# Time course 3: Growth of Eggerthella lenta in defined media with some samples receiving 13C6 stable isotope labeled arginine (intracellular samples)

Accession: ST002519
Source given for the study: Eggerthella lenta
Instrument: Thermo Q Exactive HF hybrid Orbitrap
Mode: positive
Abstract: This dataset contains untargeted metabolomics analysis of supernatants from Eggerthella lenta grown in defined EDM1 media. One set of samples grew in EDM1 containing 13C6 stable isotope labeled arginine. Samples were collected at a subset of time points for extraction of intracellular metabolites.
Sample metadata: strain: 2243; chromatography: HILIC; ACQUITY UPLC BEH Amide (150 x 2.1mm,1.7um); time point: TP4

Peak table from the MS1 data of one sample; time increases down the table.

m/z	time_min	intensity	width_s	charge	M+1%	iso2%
143.1545	1.04	7.0e5	1	-	-	-
171.1858	1.04	6.6e5	2	-	-	-
70.0652	1.04	6.2e5	4	-	-	-
313.1445	1.04	3.0e5	3	-	-	-
290.1964	1.05	7.3e5	2	-	-	-
302.1966	1.05	6.1e5	2	-	-	-
274.2014	1.05	5.9e5	6	-	-	-
158.1654	1.05	4.7e5	2	-	-	-
182.9750	1.05	4.1e5	3	-	-	-
288.1811	1.05	3.8e5	3	-	-	-
182.9622	1.05	3.8e5	4	-	-	-
357.8237	1.05	3.4e5	3	-	-	-
505.7496	1.05	2.9e5	3	-	-	-
362.8029	1.05	2.2e5	3	-	-	-
300.8973	1.05	2.0e5	3	-	-	-
464.7229	1.06	6.7e5	3	-	-	-
133.9601	1.06	6.0e5	3	-	-	-
142.9913	1.06	5.9e5	4	-	-	-
278.1965	1.06	5.7e5	2	-	-	-
157.9741	1.06	5.5e5	15	-	-	-
116.9720	1.06	5.4e5	3	-	-	-
366.7983	1.06	5.3e5	2	-	-	-
111.9685	1.06	5.2e5	4	-	-	-
114.9564	1.06	5.2e5	4	-	-	-
135.0807	1.06	5.1e5	2	-	-	-
98.9693	1.06	5.0e5	4	-	-	-
100.9569	1.06	4.4e5	6	-	-	-
405.8244	1.06	4.4e5	4	-	-	-
138.0915	1.06	4.3e5	3	-	-	-
188.9791	1.06	4.1e5	10	-	-	-
145.9793	1.06	4.0e5	4	-	-	-
96.9720	1.06	4.0e5	4	-	-	-
107.0704	1.06	3.9e5	2	-	-	-
214.1123	1.06	3.8e5	15	-	-	-
96.9610	1.06	3.7e5	11	-	-	-
180.1597	1.06	3.5e5	3	-	-	-
316.7973	1.06	3.3e5	4	-	-	-
330.2641	1.06	3.1e5	2	-	-	-
390.7975	1.06	3.0e5	3	-	-	-
314.0145	1.06	2.9e5	4	-	-	-
432.8230	1.06	2.8e5	3	-	-	-
88.9321	1.06	2.8e5	3	-	-	-
536.7279	1.06	2.8e5	3	-	-	-
332.9112	1.06	2.7e5	4	-	-	-
71.9710	1.06	2.6e5	3	-	-	-
117.9798	1.06	2.4e5	3	-	-	-
651.6797	1.06	2.2e5	3	-	-	-
116.9518	1.06	2.2e5	6	-	-	-
272.9028	1.06	1.9e5	3	-	-	-
136.0758	1.06	1.8e5	3	-	-	-
147.9521	1.06	1.8e5	7	-	-	-
356.0443	1.06	1.7e5	7	-	-	-
393.2861	1.06	1.6e5	3	-	-	-
462.7276	1.06	1.6e5	3	-	-	-
147.9775	1.06	1.5e5	3	-	-	-
314.8500	1.06	1.4e5	3	-	-	-
155.9744	1.06	1.4e5	8	-	-	-
515.1371	1.07	6.1e5	2	-	-	-
182.9950	1.07	4.3e5	38	-	-	-
108.0578	1.07	4.0e5	2	-	-	-
121.1013	1.07	3.9e5	4	-	-	-
107.0856	1.07	3.7e5	2	-	-	-
181.1226	1.07	3.2e5	2	-	-	-
410.3480	1.07	2.2e5	2	-	-	-
598.4899	1.07	2.2e5	2	-	-	-
196.1800	1.07	2.1e5	7	-	-	-
101.0598	1.07	2.1e5	4	-	-	-
164.1072	1.07	1.9e5	3	-	-	-
496.3849	1.07	1.9e5	3	-	-	-
160.9695	1.07	1.8e5	3	-	-	-
394.3531	1.07	1.5e5	3	-	-	-
182.9701	1.07	1.4e5	3	-	-	-
182.9777	1.08	5.0e5	2	-	-	-
431.8243	1.08	4.3e5	3	-	-	-
327.9185	1.08	3.6e5	4	-	-	-
105.0448	1.08	3.5e5	9	-	-	-
105.0699	1.08	3.3e5	2	-	-	-
542.4272	1.08	3.0e5	2	-	-	-
224.1859	1.08	2.9e5	3	-	-	-
125.9724	1.08	2.8e5	10	-	-	-
137.9877	1.08	2.6e5	15	-	-	-
89.9400	1.08	2.4e5	4	-	-	-
213.2078	1.08	2.2e5	10	-	-	-
442.3367	1.08	2.0e5	4	-	-	-
255.1593	1.08	1.9e5	4	-	-	-
139.1119	1.08	1.7e5	5	-	-	-
182.9400	1.08	1.7e5	10	-	-	-
294.1913	1.09	5.4e5	3	-	-	-
131.9744	1.09	2.0e5	15	-	-	-
197.0010	1.09	1.4e5	3	-	-	-
246.1704	1.09	5.0e5	6	-	-	-
309.2274	1.10	5.9e5	2	-	-	-
760.5784	1.10	3.7e5	2	-	-	-
174.1128	1.10	3.5e5	2	-	-	-
135.1017	1.11	5.2e5	2	-	-	-
455.3457	1.11	4.9e5	2	-	-	-
732.5474	1.11	4.8e5	2	-	-	-
200.1643	1.11	4.0e5	7	-	-	-
227.1642	1.11	3.8e5	2	-	-	-
474.2488	1.11	3.6e5	2	-	-	-
109.1012	1.11	2.9e5	4	-	-	-
155.1068	1.11	2.8e5	3	-	-	-
416.3739	1.12	7.3e5	2	-	-	-
209.1382	1.12	7.3e5	2	-	-	-
99.5124	1.12	7.2e5	6	-	-	-
130.1592	1.12	6.8e5	3	-	-	-
216.1958	1.12	6.5e5	2	-	-	-
97.0649	1.12	6.4e5	3	-	-	-
463.3431	1.12	5.8e5	2	-	-	-
172.1335	1.12	5.6e5	2	-	-	-
99.0138	1.12	5.5e5	3	-	-	-
286.2743	1.12	5.3e5	5	-	-	-
314.3055	1.12	5.3e5	2	-	-	-
326.3782	1.12	5.2e5	2	-	-	-
364.2333	1.12	5.2e5	2	-	-	-
97.5145	1.12	4.7e5	2	-	-	-
73.0649	1.12	4.7e5	3	-	-	-
306.1912	1.12	4.6e5	2	-	-	-
313.3216	1.12	4.5e5	2	-	-	-
184.5399	1.12	4.0e5	2	-	-	-
163.9907	1.12	4.0e5	2	-	-	-
115.0755	1.12	3.6e5	3	-	-	-
182.1905	1.12	3.6e5	3	-	-	-
410.2750	1.12	3.6e5	3	-	-	-
87.0041	1.12	3.5e5	2	-	-	-
95.0856	1.12	3.3e5	6	-	-	-
117.0911	1.12	3.2e5	2	-	-	-
84.0809	1.12	3.1e5	10	-	-	-
316.3210	1.12	2.9e5	3	-	-	-
141.0911	1.12	2.5e5	2	-	-	-
304.8921	1.12	2.4e5	2	-	-	-
122.9641	1.12	2.4e5	6	-	-	-
137.0963	1.12	2.3e5	6	-	-	-
211.1331	1.12	2.3e5	3	-	-	-
100.5101	1.12	2.2e5	7	-	-	-
141.9698	1.12	2.0e5	7	-	-	-
408.7878	1.12	2.0e5	6	-	-	-
141.9912	1.12	1.9e5	4	-	-	-
111.0805	1.12	1.8e5	6	-	-	-
190.9788	1.12	1.7e5	5	-	-	-
220.1329	1.12	1.5e5	6	-	-	-
218.2119	1.12	1.3e5	4	-	-	-
221.1746	1.13	7.3e5	2	-	-	-
170.1176	1.13	6.6e5	6	-	-	-
210.0588	1.13	6.6e5	4	-	-	-
114.0551	1.13	6.3e5	3	-	-	-
141.9525	1.13	6.1e5	11	-	-	-
128.9509	1.13	5.8e5	7	-	-	-
111.0442	1.13	5.1e5	2	-	-	-
111.0203	1.13	4.9e5	3	-	-	-
154.9903	1.13	4.7e5	3	-	-	-
184.1336	1.13	4.6e5	3	-	-	-
125.1075	1.13	4.3e5	6	-	-	-
142.0039	1.13	3.9e5	6	-	-	-
137.0002	1.13	3.7e5	20	-	-	-
212.1649	1.13	3.5e5	3	-	-	-
192.1382	1.13	3.4e5	6	-	-	-
112.0757	1.13	3.4e5	3	-	-	-
128.0707	1.13	3.1e5	6	-	-	-
230.1758	1.13	3.0e5	2	-	-	-
120.0810	1.13	2.9e5	17	-	-	-
185.9835	1.13	2.7e5	11	-	-	-
86.0601	1.13	2.5e5	6	-	-	-
274.2743	1.13	2.3e5	3	-	-	-
272.2950	1.13	2.2e5	3	-	-	-
144.9570	1.13	2.0e5	4	-	-	-
89.1074	1.13	2.0e5	9	-	-	-
77.0374	1.13	1.8e5	9	-	-	-
143.9810	1.13	1.5e5	10	-	-	-
118.9429	1.13	1.4e5	9	-	-	-
139.9959	1.13	1.3e5	22	-	-	-
226.0838	1.14	7.3e5	2	-	-	-
141.9535	1.14	4.8e5	7	-	-	-
95.0492	1.14	3.6e5	6	-	-	-
143.0817	1.14	1.4e5	6	-	-	-
159.0267	1.14	1.0e5	7	-	-	-
172.9566	1.15	5.7e5	11	-	-	-
224.0124	1.15	3.4e5	19	-	-	-
115.0867	1.15	2.8e5	6	-	-	-
170.0270	1.15	2.5e5	7	-	-	-
223.1547	1.15	2.5e5	3	-	-	-
125.0711	1.15	2.3e5	6	-	-	-
166.0977	1.15	2.1e5	3	-	-	-
148.1333	1.15	2.0e5	4	-	-	-
146.9873	1.15	1.2e5	4	-	-	-
187.0168	1.15	1.0e5	4	-	-	-
113.0710	1.15	1.0e5	24	-	-	-
183.0306	1.16	1.3e5	8	-	-	-
173.9849	1.16	1.2e5	4	-	-	-
398.9036	1.16	1.0e5	3	-	-	-
174.9534	1.17	1.9e5	9	-	-	-
267.9970	1.17	1.7e5	2	-	-	-
501.8067	1.17	1.5e5	4	-	-	-
235.9137	1.17	9.5e4	4	-	-	-
144.9914	1.17	9.4e4	5	-	-	-
214.0635	1.18	2.2e5	2	-	-	-
184.9894	1.18	1.9e5	3	-	-	-
165.0482	1.18	1.7e5	3	-	-	-
258.8861	1.18	1.4e5	7	-	-	-
277.8603	1.18	1.2e5	10	-	-	-
539.7256	1.18	1.2e5	4	-	-	-
233.9151	1.18	1.2e5	7	-	-	-
394.7936	1.18	1.1e5	5	-	-	-
182.1539	1.18	1.0e5	3	-	-	-
174.1279	1.18	1.0e5	48	-	-	-
170.0964	1.18	1.0e5	2	-	-	-
194.1735	1.18	1.0e5	16	-	-	-
104.9590	1.18	8.7e4	4	-	-	-
104.0707	1.18	8.2e4	8	-	-	-
276.8971	1.19	1.2e5	6	-	-	-
133.9270	1.19	1.1e5	6	-	-	-
537.7268	1.19	9.4e4	6	-	-	-
262.8774	1.19	8.0e4	6	-	-	-
466.7235	1.19	7.7e4	3	-	-	-
117.9597	1.19	6.9e4	3	-	-	-
108.0809	1.20	6.1e5	2	-	-	-
299.9130	1.20	4.1e5	9	-	-	-
201.9916	1.20	3.1e5	10	-	-	-
378.8137	1.20	2.3e5	6	-	-	-
318.8867	1.20	2.0e5	8	-	-	-
144.9758	1.20	2.0e5	15	-	-	-
306.9019	1.20	1.8e5	8	-	-	-
235.0262	1.20	1.3e5	5	-	-	-
140.9667	1.20	1.1e5	2	-	-	-
651.6797	1.20	1.0e5	6	-	-	-
363.7898	1.20	9.6e4	4	-	-	-
410.8032	1.20	9.3e4	6	-	-	-
302.9162	1.20	7.8e4	4	-	-	-
176.9597	1.20	7.5e4	3	-	-	-
218.1537	1.20	7.3e4	4	-	-	-
391.7963	1.20	6.8e4	4	-	-	-
76.0394	1.20	6.4e4	3	-	-	-
582.6578	1.21	1.0e5	4	-	-	-
437.7965	1.21	1.0e5	6	-	-	-
112.0181	1.23	1.7e5	8	-	-	-
226.0122	1.23	1.6e5	6	-	-	-
197.9801	1.23	9.5e4	4	-	-	-
232.0058	1.24	5.8e5	2	-	-	-
158.9489	1.24	3.8e5	8	-	-	-
160.9647	1.24	3.0e5	10	-	-	-
505.7496	1.24	2.7e5	5	-	-	-
99.0139	1.24	2.6e5	4	-	-	-
175.1192	1.24	2.3e5	8	-	-	-
214.9720	1.24	2.0e5	5	-	-	-
87.0042	1.24	2.0e5	5	-	-	-
407.8240	1.24	1.6e5	9	-	-	-
197.0013	1.24	1.4e5	14	-	-	-
184.5400	1.24	1.3e5	6	-	-	-
122.9642	1.24	1.3e5	4	-	-	-
77.9989	1.24	1.2e5	5	-	-	-
201.9763	1.24	1.2e5	6	-	-	-
336.8029	1.24	1.2e5	8	-	-	-
419.3161	1.24	1.1e5	12	-	-	-
462.7276	1.24	1.1e5	7	-	-	-
98.0137	1.24	1.1e5	4	-	-	-
304.9027	1.24	1.0e5	9	-	-	-
309.8954	1.24	9.8e4	10	-	-	-
120.1036	1.24	9.5e4	11	-	-	-
82.2277	1.24	6.9e4	10	-	-	-
68.9937	1.24	5.9e4	2	-	-	-
359.9467	1.24	5.3e5	3	-	-	-
163.9908	1.24	2.7e5	5	-	-	-
357.8238	1.24	2.2e5	8	-	-	-
190.9788	1.24	1.1e5	10	-	-	-
400.8456	1.24	9.9e4	6	-	-	-
145.0144	1.24	8.7e4	28	-	-	-
89.5069	1.25	7.2e5	5	-	-	-
200.9962	1.25	6.8e5	11	-	-	-
400.9736	1.25	4.9e5	3	-	-	-
320.8823	1.25	3.6e5	2	-	-	-
183.9852	1.25	3.4e5	2	-	-	-
129.9588	1.25	2.5e5	51	-	-	-
232.0273	1.25	2.2e5	3	-	-	-
113.7496	1.25	1.5e5	3	-	-	-
253.0480	1.25	1.5e5	3	-	-	-
140.9916	1.25	1.4e5	5	-	-	-
188.0931	1.25	1.2e5	2	-	-	-
169.9775	1.25	1.2e5	7	-	-	-
110.5219	1.25	1.2e5	13	-	-	-
109.0225	1.25	1.2e5	15	-	-	-
360.8207	1.25	1.2e5	8	-	-	-
290.8871	1.25	1.0e5	8	-	-	-
400.8223	1.25	1.0e5	33	-	-	-
74.1086	1.25	9.7e4	4	-	-	-
187.9813	1.25	9.7e4	6	-	-	-
272.0335	1.25	9.3e4	2	-	-	-
150.0585	1.25	8.9e4	10	-	-	-
319.7934	1.25	8.0e4	4	-	-	-
177.9801	1.25	7.8e4	6	-	-	-
97.0762	1.25	7.5e4	46	-	-	-
228.0083	1.25	7.1e4	10	-	-	-
82.2289	1.25	6.3e4	6	-	-	-
390.8379	1.25	6.3e4	4	-	-	-
361.9084	1.26	6.9e5	2	-	-	-
363.9205	1.26	6.7e5	2	-	-	-
193.1701	1.26	5.1e5	37	-	-	-
124.1123	1.26	4.1e5	28	-	-	-
214.1492	1.26	3.6e5	5	-	-	-
114.1136	1.26	3.4e5	3	-	-	-
448.3382	1.26	2.4e5	2	-	-	-
214.1158	1.26	2.0e5	22	-	-	-
126.1279	1.26	1.8e5	27	-	-	-
316.7972	1.26	1.7e5	7	-	-	-
272.9028	1.26	1.5e5	5	-	-	-
182.9700	1.26	1.2e5	7	-	-	-
169.1702	1.27	5.9e5	23	-	-	-
185.1652	1.27	4.7e5	33	-	-	-
182.9929	1.27	4.0e5	7	-	-	-
114.0998	1.27	3.7e5	3	3	37	-
140.1073	1.27	2.9e5	6	-	-	-
209.1381	1.27	2.2e5	3	-	-	-
183.0017	1.27	1.1e5	18	-	-	-
470.3512	1.27	1.1e5	2	-	-	-
118.1228	1.27	1.0e5	10	-	-	-
151.1313	1.27	7.3e4	7	-	-	-
114.0691	1.28	4.0e5	5	-	-	-
221.2019	1.28	3.1e5	20	-	-	-
202.1227	1.28	2.3e5	184	-	-	-
196.1791	1.28	2.1e5	9	-	-	-
212.2121	1.28	1.9e5	7	-	-	-
140.1265	1.28	1.8e5	7	-	-	-
211.1997	1.28	1.7e5	36	-	-	-
211.1806	1.28	1.3e5	22	-	-	-
196.1888	1.28	1.2e5	13	-	-	-
99.0999	1.28	1.1e5	21	-	-	-
182.9390	1.28	1.1e5	4	-	-	-
212.1285	1.28	1.1e5	5	-	-	-
247.2169	1.28	1.0e5	15	-	-	-
266.2594	1.28	9.0e4	13	-	-	-
140.9669	1.28	1.1e5	11	-	-	-
314.8502	1.28	9.4e4	11	-	-	-
157.1701	1.28	8.8e4	10	-	-	-
196.1547	1.29	8.5e4	4	-	-	-
248.9778	1.31	1.1e5	6	-	-	-
223.1545	1.31	1.1e5	3	-	-	-
337.1214	1.31	6.9e4	4	-	-	-
220.1329	1.31	5.4e4	6	-	-	-
122.9642	1.32	5.6e4	4	-	-	-
427.8061	1.33	6.4e4	4	-	-	-
355.8767	1.34	3.9e5	6	-	-	-
289.2488	1.34	2.9e5	2	-	-	-
209.9460	1.34	2.3e5	7	-	-	-
330.3008	1.34	1.8e5	9	-	-	-
313.9291	1.34	1.6e5	22	-	-	-
291.9993	1.34	1.5e5	5	-	-	-
373.8873	1.34	1.4e5	7	-	-	-
464.8907	1.34	1.4e5	3	-	-	-
115.9595	1.34	1.3e5	6	-	-	-
501.8071	1.34	1.2e5	7	-	-	-
394.9076	1.34	1.0e5	5	-	-	-
468.9610	1.34	9.8e4	3	-	-	-
254.9687	1.34	9.3e4	2	-	-	-
94.0653	1.34	8.0e4	5	-	-	-
154.0864	1.34	7.6e4	11	-	-	-
156.9861	1.34	6.0e4	4	-	-	-
438.3791	1.34	6.0e4	5	-	-	-
213.2075	1.35	1.2e5	3	-	-	-
113.7500	1.35	9.9e4	4	-	-	-
119.0714	1.35	7.6e4	15	-	-	-
159.1495	1.35	6.9e4	8	-	-	-
187.0169	1.35	6.2e4	10	-	-	-
214.0346	1.36	3.3e5	4	-	-	-
154.9671	1.36	1.4e5	25	-	-	-
309.2539	1.36	1.4e5	10	-	-	-
182.9398	1.36	8.1e4	10	-	-	-
311.2697	1.36	8.0e4	4	-	-	-
217.0980	1.36	7.5e4	89	-	-	-
117.1105	1.36	6.9e4	19	-	-	-
96.0809	1.37	5.7e5	9	-	-	-
141.9666	1.37	3.2e5	5	-	-	-
141.9529	1.37	3.1e5	7	-	-	-
400.9734	1.37	2.3e5	4	-	-	-
327.1742	1.37	2.1e5	4	-	-	-
99.0137	1.37	1.4e5	5	-	-	-
197.1675	1.37	9.2e4	17	-	-	-
117.9597	1.37	7.8e4	13	-	-	-
253.0482	1.37	6.7e4	4	-	-	-
233.1220	1.37	6.4e4	7	-	-	-
394.3530	1.37	6.4e4	7	-	-	-
87.0442	1.37	6.1e4	7	-	-	-
176.1439	1.37	5.2e4	3	-	-	-
230.1756	1.38	4.9e5	2	-	-	-
326.0928	1.38	4.8e5	4	1	17	46
212.1650	1.38	4.3e5	2	-	-	-
168.1579	1.38	2.4e5	48	-	-	-
144.9890	1.38	1.9e5	46	-	-	-
107.0731	1.38	1.5e5	4	-	-	-
195.9937	1.38	1.5e5	18	-	-	-
170.0965	1.38	1.0e5	4	-	-	-
390.7978	1.38	8.2e4	9	-	-	-
264.2440	1.38	7.8e4	11	-	-	-
290.8872	1.38	6.6e4	12	-	-	-
137.9986	1.38	4.8e4	9	-	-	-
214.0297	1.39	3.3e5	6	-	-	-
330.2465	1.39	1.6e5	6	-	-	-
214.0604	1.39	1.1e5	12	-	-	-
141.9993	1.39	8.9e4	4	-	-	-
213.9740	1.39	6.1e4	4	-	-	-
127.0980	1.39	5.7e4	4	-	-	-
127.9754	1.39	5.3e4	5	-	-	-
